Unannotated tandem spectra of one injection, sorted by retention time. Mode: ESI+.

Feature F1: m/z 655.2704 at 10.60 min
- MAIN PEAKS: 242.186 258.011 277.028 350.896 377.024 389.835 420.925 428.783 447.347 449.112 475.191 587.152 603.152 611.265

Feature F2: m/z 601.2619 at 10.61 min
- MAIN PEAKS: 159.117 185.094 275.128 283.132 293.121 307.153 311.129 325.143 343.153 357.135 375.142 389.163 393.154 407.169

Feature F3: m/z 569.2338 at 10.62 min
- MAIN PEAKS: 159.112 217.123 218.119 293.118 294.146 311.130 329.134 339.140 340.152 343.153 357.137 358.163 372.181 394.168

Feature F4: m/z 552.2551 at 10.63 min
- MAIN PEAKS: 266.153 294.148 322.143 340.154 358.164 372.182 373.183
- OTHER PEAKS: 231.106 305.138 312.159 323.149 326.177 341.156 359.169

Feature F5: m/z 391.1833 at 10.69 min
- MAIN PEAKS: 121.028 129.069 145.100 155.085 157.101 169.103 173.098 185.096 201.091 217.098 229.084 249.127 295.135 296.138

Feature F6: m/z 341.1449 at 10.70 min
- MAIN PEAKS: 91.054 93.082 103.075 123.938 129.089 158.109 169.117 189.051 195.078 212.833 235.114 264.887 299.294 300.295

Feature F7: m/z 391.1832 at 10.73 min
- MAIN PEAKS: 149.021 151.075 155.084 157.099 183.077 183.118 205.096 210.137 215.108 216.095 252.942 259.113 277.126 323.126

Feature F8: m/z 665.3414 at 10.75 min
- MAIN PEAKS: 485.263 486.266
- OTHER PEAKS: 223.141 289.189 367.062 407.229 426.226 435.224 439.257 468.256 503.277 504.275 607.237 608.235

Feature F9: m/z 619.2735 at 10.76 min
- MAIN PEAKS: 125.032 153.090 255.140 287.129 357.136 375.142 389.159 390.160 393.160 407.169 421.188 424.166 439.197 540.006

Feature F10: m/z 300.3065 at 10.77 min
- MAIN PEAKS: 97.066 97.102 103.075 107.086 111.079 117.091 131.104 160.961
- OTHER PEAKS: 101.058 159.109 166.955 168.924 176.960 185.926

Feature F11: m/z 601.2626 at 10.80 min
- MAIN PEAKS: 341.140 389.159 390.159 407.170 421.186
- OTHER PEAKS: 153.093 275.124 347.155 357.132 359.149 373.162 408.173 422.190 425.179

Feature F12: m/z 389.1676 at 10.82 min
- MAIN PEAKS: 149.024 158.106 171.117 173.090 185.094 193.101 219.115 226.910 239.136 261.803 293.125 311.124 325.837 357.134

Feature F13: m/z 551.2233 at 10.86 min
- MAIN PEAKS: 200.093 237.125 243.102 273.108 275.123 279.133 293.119 311.128 321.115 335.129 336.132 339.117 341.141 476.733

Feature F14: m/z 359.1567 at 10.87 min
- MAIN PEAKS: 129.069 137.060 151.039 152.042 189.090 250.936
- OTHER PEAKS: 113.963 117.996 134.073 174.065 279.966 294.919 296.870 331.203

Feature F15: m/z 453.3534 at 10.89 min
- MAIN PEAKS: 100.112 111.044 182.155 209.165 210.149 213.178 226.190 227.176 326.283 343.307
- OTHER PEAKS: 276.728 336.228 344.309 435.332

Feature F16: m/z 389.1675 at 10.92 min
- MAIN PEAKS: 159.117 237.127 265.123 283.131 357.133 358.137 375.144
- OTHER PEAKS: 131.086 157.102 158.104 249.126 293.117 311.127 312.132

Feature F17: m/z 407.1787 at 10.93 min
- MAIN PEAKS: 157.100 159.116 357.133 358.137 375.145
- OTHER PEAKS: 147.080 185.095 231.100 247.112 265.122 283.133 293.117 311.128 376.148

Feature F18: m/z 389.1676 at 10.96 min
- MAIN PEAKS: 157.101 159.117 185.096 237.128 265.122 283.133 357.133 358.136 375.144 376.148
- OTHER PEAKS: 142.077 171.116 255.137 311.126

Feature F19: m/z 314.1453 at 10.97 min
- MAIN PEAKS: 117.033 121.065 145.028 177.055
- OTHER PEAKS: 91.054 93.070 103.054 118.036 122.068 146.032 149.059 178.058

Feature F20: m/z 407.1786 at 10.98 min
- MAIN PEAKS: 157.100 159.115 185.096 237.127 283.131 357.133 358.137 375.144
- OTHER PEAKS: 169.101 171.116 247.110 293.119 339.124 376.145

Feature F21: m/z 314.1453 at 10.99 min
- MAIN PEAKS: 117.033 121.065 145.028 177.055
- OTHER PEAKS: 91.054 103.054 122.068 146.032 149.060 178.058

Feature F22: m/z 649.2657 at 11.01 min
- MAIN PEAKS: 336.119 337.126
- OTHER PEAKS: 168.998 335.255 336.260 338.127 437.032 463.127 476.764 591.205 592.205 607.172 608.179 613.182

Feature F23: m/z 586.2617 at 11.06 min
- MAIN PEAKS: 357.133 375.144 389.159
- OTHER PEAKS: 329.135 358.136 359.143 376.148 390.163 393.155 413.159 429.152

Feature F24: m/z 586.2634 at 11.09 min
- MAIN PEAKS: 341.137 357.132 358.135 375.142 389.159 429.151
- OTHER PEAKS: 311.121 339.128 359.152 373.167 376.150 387.177 390.164 393.155

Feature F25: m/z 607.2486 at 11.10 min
- MAIN PEAKS: 575.210 576.212
- OTHER PEAKS: 224.936 282.901 309.078 315.832 326.995 395.145 401.088 455.952 472.763 479.031 577.218 579.344

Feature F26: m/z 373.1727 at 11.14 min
- MAIN PEAKS: 142.077 157.101 159.081 159.121 185.096 231.104 232.108 249.126 295.135 323.130 331.213 341.136
- OTHER PEAKS: 167.085 313.143

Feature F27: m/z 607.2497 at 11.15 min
- MAIN PEAKS: 547.216 575.210 576.213
- OTHER PEAKS: 246.111 341.140 342.139 395.145 396.146 409.808 427.170 428.182 445.177 462.878 549.213

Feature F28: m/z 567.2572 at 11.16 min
- MAIN PEAKS: 203.106 235.098 293.118 311.128 327.157 357.133 358.136 375.146 387.179 389.160
- OTHER PEAKS: 231.101 265.123 295.131 329.138

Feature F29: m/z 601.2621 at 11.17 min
- MAIN PEAKS: 389.159 390.162 407.170 408.172 421.186
- OTHER PEAKS: 257.119 301.144 329.138 343.155 357.132 391.166 409.176 422.190 425.182

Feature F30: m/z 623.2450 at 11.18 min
- MAIN PEAKS: 278.956 314.945 348.143 413.262 422.054 443.166 444.171 487.198 522.733 559.708 561.194 578.228 607.233 621.217

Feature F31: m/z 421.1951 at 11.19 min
- MAIN PEAKS: 149.022 159.116 173.129 183.115 198.063 219.025 225.821 238.904 241.123 251.032 257.116 266.897 303.184 389.159

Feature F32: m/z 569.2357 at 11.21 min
- MAIN PEAKS: 357.133 358.136 375.144 389.160
- OTHER PEAKS: 311.128 376.147 390.163

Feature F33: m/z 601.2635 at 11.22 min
- MAIN PEAKS: 357.133 373.168 375.142 387.179 389.160 407.168 591.203 592.209
- OTHER PEAKS: 235.096 289.141 295.132 341.138 374.168 593.213

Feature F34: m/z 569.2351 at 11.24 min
- MAIN PEAKS: 357.133 358.137 375.144 389.160
- OTHER PEAKS: 293.117 311.128 376.148 390.163

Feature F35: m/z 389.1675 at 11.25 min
- MAIN PEAKS: 157.101 159.116 171.116 185.096 203.107 231.102 265.123 293.116 357.134 358.138 375.143
- OTHER PEAKS: 131.086 143.085 283.134

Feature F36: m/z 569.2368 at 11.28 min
- MAIN PEAKS: 357.133 358.137 375.144 389.160
- OTHER PEAKS: 311.130 376.147 390.163 393.156

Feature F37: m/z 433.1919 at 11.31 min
- MAIN PEAKS: 112.061 170.949 173.095 186.925 263.910 292.875 299.928 313.206 317.845 337.083 352.013 367.005 379.805 418.156

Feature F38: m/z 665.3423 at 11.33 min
- MAIN PEAKS: 467.256 485.266 486.266
- OTHER PEAKS: 379.239 407.233 412.214 425.244 426.227 427.228 435.226 439.258 443.255 453.239 468.256

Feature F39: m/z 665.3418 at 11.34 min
- MAIN PEAKS: 467.255 485.265 486.266
- OTHER PEAKS: 271.133 394.201 407.233 408.226 412.212 425.245 426.226 427.223 435.229 453.236 468.256

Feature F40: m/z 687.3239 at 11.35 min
- MAIN PEAKS: 240.145 245.122 289.146 313.208 385.067 438.806 470.750 479.845 480.836 494.663 501.143 525.254 549.911 567.244

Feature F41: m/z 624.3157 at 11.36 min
- MAIN PEAKS: 281.748 311.931 321.140 333.132 338.211 345.882 366.207 384.148 421.661 443.120 444.235 461.174 486.191 622.024

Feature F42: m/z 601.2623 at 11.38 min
- MAIN PEAKS: 389.159 407.171 408.172 421.185
- OTHER PEAKS: 284.980 289.144 343.155 375.183 390.164 403.175 409.175 422.190 425.184 425.224

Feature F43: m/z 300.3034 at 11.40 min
- MAIN PEAKS: 93.070 103.074 107.087 117.091 121.010 130.922 134.888 135.029 135.119 166.948 185.924 196.934 209.175 216.997

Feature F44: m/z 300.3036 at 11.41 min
- MAIN PEAKS: 95.087 111.080 117.092 125.098 131.105 133.990 136.117 157.104 162.950 166.947 167.853 171.138 211.064 214.927

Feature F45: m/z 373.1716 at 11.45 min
- MAIN PEAKS: 157.101 185.097 186.098
- OTHER PEAKS: 95.013 159.081 203.106 217.123 219.116 221.131 231.102 232.108 280.904 295.131 341.140

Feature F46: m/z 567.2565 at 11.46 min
- MAIN PEAKS: 185.096 267.137 283.134 295.133 311.127 329.140 354.134 357.133 358.137 375.145 387.180 389.159
- OTHER PEAKS: 223.152 293.115

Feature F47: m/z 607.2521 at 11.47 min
- MAIN PEAKS: 395.147 575.209
- OTHER PEAKS: 314.928 326.873 354.411 379.999 427.181 475.220 492.039 509.688 512.887 522.705 576.214 577.213

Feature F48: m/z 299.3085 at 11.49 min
- MAIN PEAKS: 95.084 96.092 97.066 103.074 107.089 109.100 117.090 121.099 131.105 167.950 177.012 184.833 229.215 281.179

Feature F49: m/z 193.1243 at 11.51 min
- MAIN PEAKS: 104.959 105.942 107.050 108.052 108.960 117.030 118.949 145.091 155.975 164.891 171.020 188.950
- OTHER PEAKS: 115.981 153.981

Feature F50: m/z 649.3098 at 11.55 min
- MAIN PEAKS: 391.201 419.197 423.226 451.223 469.232 470.238
- OTHER PEAKS: 271.144 363.207 409.210 420.196 437.206 452.220 455.219 487.240

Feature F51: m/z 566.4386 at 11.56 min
- MAIN PEAKS: 182.166 210.152 211.151 252.879 276.962 332.246 333.140 357.137 375.145 389.162 389.464 390.161 409.035 435.329

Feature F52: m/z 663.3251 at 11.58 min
- MAIN PEAKS: 483.248 484.249 501.260
- OTHER PEAKS: 141.070 195.111 287.173 399.233 405.215 423.230 424.232 433.212 451.220 469.231 502.264

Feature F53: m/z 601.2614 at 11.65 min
- MAIN PEAKS: 311.128 343.154 389.159 390.164 407.170 421.187
- OTHER PEAKS: 283.132 315.161 339.123 361.166 371.156 387.181 408.171 422.189

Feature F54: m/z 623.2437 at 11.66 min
- MAIN PEAKS: 399.177 443.170 563.212 605.222 606.222
- OTHER PEAKS: 131.048 409.167 442.221 461.181 547.216 559.213 561.235 581.196 591.204

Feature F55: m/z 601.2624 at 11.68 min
- MAIN PEAKS: 389.160 407.171 421.187
- OTHER PEAKS: 185.095 311.128 315.158 339.124 343.151 371.149 375.179 390.162 408.174 422.188 425.181

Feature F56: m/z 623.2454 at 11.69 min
- MAIN PEAKS: 201.034 276.907 441.157 540.008 563.210 591.214 605.217
- OTHER PEAKS: 118.084 274.820 442.226 443.167 535.222 564.211 606.226

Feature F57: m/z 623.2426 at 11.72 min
- MAIN PEAKS: 399.177 605.221 606.222
- OTHER PEAKS: 280.908 381.165 388.991 390.169 429.186 461.181 488.203 540.026 547.217 607.226 621.370

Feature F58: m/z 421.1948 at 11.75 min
- MAIN PEAKS: 115.054 118.075 145.064 167.070 217.079 239.147 245.060 257.115 258.090 275.074 283.134 313.207 389.156 407.167

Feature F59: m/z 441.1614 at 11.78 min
- MAIN PEAKS: 125.027 170.155 186.925 217.083 261.123 262.008 270.873 283.136 289.088 295.861 302.276 347.867 426.011 441.156

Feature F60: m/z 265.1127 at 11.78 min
- MAIN PEAKS: 114.951 115.053 117.070 127.055 138.983 145.064 147.042 155.062 156.057 173.060 175.003 175.039 190.062 204.073

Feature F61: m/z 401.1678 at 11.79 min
- MAIN PEAKS: 107.050 107.064 161.058 205.083 217.086 219.086 231.083 251.106 259.074 269.081 271.098 277.084 315.089 321.072

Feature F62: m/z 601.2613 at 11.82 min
- MAIN PEAKS: 389.160 407.171 408.174 421.186
- OTHER PEAKS: 185.096 241.122 257.118 283.134 329.143 357.134 390.164 422.193 423.193 425.183

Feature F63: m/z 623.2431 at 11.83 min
- MAIN PEAKS: 98.022 307.082 308.758 314.139 316.325 323.822 332.862 353.964 379.070 393.236 400.944 429.142 443.170 458.870

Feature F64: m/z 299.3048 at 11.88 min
- MAIN PEAKS: 95.084 97.100 99.081 103.076 109.103 111.079 117.089 119.089 135.117 166.869 166.947 176.938 176.981 187.167

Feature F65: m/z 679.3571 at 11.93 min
- MAIN PEAKS: 421.252 449.242 481.272 499.278 500.287 534.887
- OTHER PEAKS: 397.142 415.845 453.284 482.269 494.864 528.773 529.185 612.276

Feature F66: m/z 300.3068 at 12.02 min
- MAIN PEAKS: 97.063 102.980 103.077 107.086 117.092 130.925 131.104 132.941 135.115 140.986 166.947 176.939 177.982 194.941

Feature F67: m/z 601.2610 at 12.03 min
- MAIN PEAKS: 343.153 389.160 390.159 407.170 408.173 421.185
- OTHER PEAKS: 265.123 283.133 329.137 357.131 371.149 409.173 422.191 425.180

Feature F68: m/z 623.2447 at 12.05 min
- MAIN PEAKS: 135.002 289.002 369.794 398.224 399.178 438.748 442.219 443.166 501.860 508.736 535.088 540.011 545.886 563.206

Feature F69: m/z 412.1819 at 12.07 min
- MAIN PEAKS: 134.019 180.961 226.809 236.903 265.016 265.859 274.977 286.875 310.796 336.848 354.755 356.751 371.766 385.107

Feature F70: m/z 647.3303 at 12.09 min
- MAIN PEAKS: 111.091 235.092 303.084 322.853 329.791 338.018 347.124 357.178 386.994 406.080 407.168 465.177 467.939 615.248

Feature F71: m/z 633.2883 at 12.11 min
- MAIN PEAKS: 375.145 389.159 393.155 407.170 408.174
- OTHER PEAKS: 283.132 301.144 315.124 319.154 329.137 347.148 357.137 376.150 421.185

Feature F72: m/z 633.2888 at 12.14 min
- MAIN PEAKS: 375.144 389.159 393.154 407.170 408.174
- OTHER PEAKS: 283.133 315.123 319.153 329.139 357.133 361.165 376.146 421.185 453.212

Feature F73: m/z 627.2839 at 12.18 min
- MAIN PEAKS: 121.065 218.081
- OTHER PEAKS: 122.066 164.074 219.083 273.106 355.135 361.166 375.146 389.159 407.170 490.183

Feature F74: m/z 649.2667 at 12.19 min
- MAIN PEAKS: 336.121 337.121 407.168 408.176
- OTHER PEAKS: 254.824 331.994 335.263 397.227 420.986 442.328 454.212 480.809 590.946 647.317

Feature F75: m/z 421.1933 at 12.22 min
- MAIN PEAKS: 117.070 142.026 145.099 157.098 195.119 197.099 274.081 282.935 293.118 313.208 315.161 389.157 390.165 407.165

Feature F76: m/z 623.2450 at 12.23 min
- MAIN PEAKS: 399.177 400.182 563.212 591.208 592.206
- OTHER PEAKS: 218.080 332.991 345.160 401.183 421.186 422.182 547.214 564.213 579.239

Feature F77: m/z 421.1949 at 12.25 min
- MAIN PEAKS: 131.089 139.042 149.022 159.118 197.130 223.111 238.132 239.144 267.138 293.116 357.126 383.240 389.160 407.171

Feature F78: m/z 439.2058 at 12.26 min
- MAIN PEAKS: 131.086 144.081 159.116 212.062 225.124 265.134 266.821 284.137 294.125 312.126 313.202 315.151 357.982 389.160

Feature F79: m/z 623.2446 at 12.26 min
- MAIN PEAKS: 140.066 304.959 399.184 400.079 404.951 416.700 432.477 440.286 443.015 456.088 499.668 524.956 563.212 591.208

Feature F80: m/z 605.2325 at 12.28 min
- MAIN PEAKS: 133.980 266.092 328.950 330.050 377.980 381.160 409.176 412.857 417.020 421.453 426.147 443.170 445.113 603.261

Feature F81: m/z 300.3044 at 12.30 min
- MAIN PEAKS: 95.086 97.064 103.076 117.094 132.120 132.940 135.116 148.935 149.134 153.126 166.945 167.949 168.926 215.925

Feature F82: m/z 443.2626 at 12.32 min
- MAIN PEAKS: 142.080 162.091 251.103 270.895 282.870 288.874 315.015 343.112 369.094 374.193 375.201 398.233 426.015 426.251

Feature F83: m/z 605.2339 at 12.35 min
- MAIN PEAKS: 217.065 220.842 251.027 255.990 347.168 355.839 358.897 363.114 371.154 403.170 412.756 427.189 477.803 499.942

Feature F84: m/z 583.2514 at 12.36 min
- MAIN PEAKS: 371.149 372.153 389.159 390.167 403.174
- OTHER PEAKS: 185.096 243.102 283.130 293.121 311.129 339.123 391.163 392.167 404.180

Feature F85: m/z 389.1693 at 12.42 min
- MAIN PEAKS: 101.058 119.089 147.082 149.024 216.093 233.090 254.923 266.957 267.113 268.165 278.939 287.851 343.020 357.137

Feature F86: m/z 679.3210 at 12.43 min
- MAIN PEAKS: 439.220 467.214 499.243
- OTHER PEAKS: 296.982 324.797 397.213 398.208 459.676 462.850 472.977 500.250 501.252 502.275 519.094

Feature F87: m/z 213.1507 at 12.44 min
- MAIN PEAKS: 90.901 97.967 100.936 101.941 105.937 113.963 116.970 118.942 128.950 130.945 131.932 149.938 166.076 185.047

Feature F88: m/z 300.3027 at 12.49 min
- MAIN PEAKS: 91.053 95.085 103.076 107.087 117.091 121.101 131.104 132.939 145.124 148.935 166.944 176.944 184.955 194.940

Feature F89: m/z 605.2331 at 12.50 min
- MAIN PEAKS: 229.831 243.967 427.172 474.936 552.792
- OTHER PEAKS: 284.024 306.895 320.924 378.883 390.850 395.075 449.146 472.027 504.012

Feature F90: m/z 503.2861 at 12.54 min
- MAIN PEAKS: 119.050 230.152 278.832 289.190 408.227 426.225 427.233 443.254 485.265 486.267
- OTHER PEAKS: 131.120 303.833 393.216 411.230

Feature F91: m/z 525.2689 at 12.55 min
- MAIN PEAKS: 123.043 157.134 223.872 244.116 276.945 309.068 321.914 327.762 331.142 334.904 379.459 424.922 481.273 495.299

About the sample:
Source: Tinospora crispa
Instrument: maXis
Material: stem extract
Method: maXis QTOF, LC-MS/MS
Dataset: Tinospora crispa stem
Accession: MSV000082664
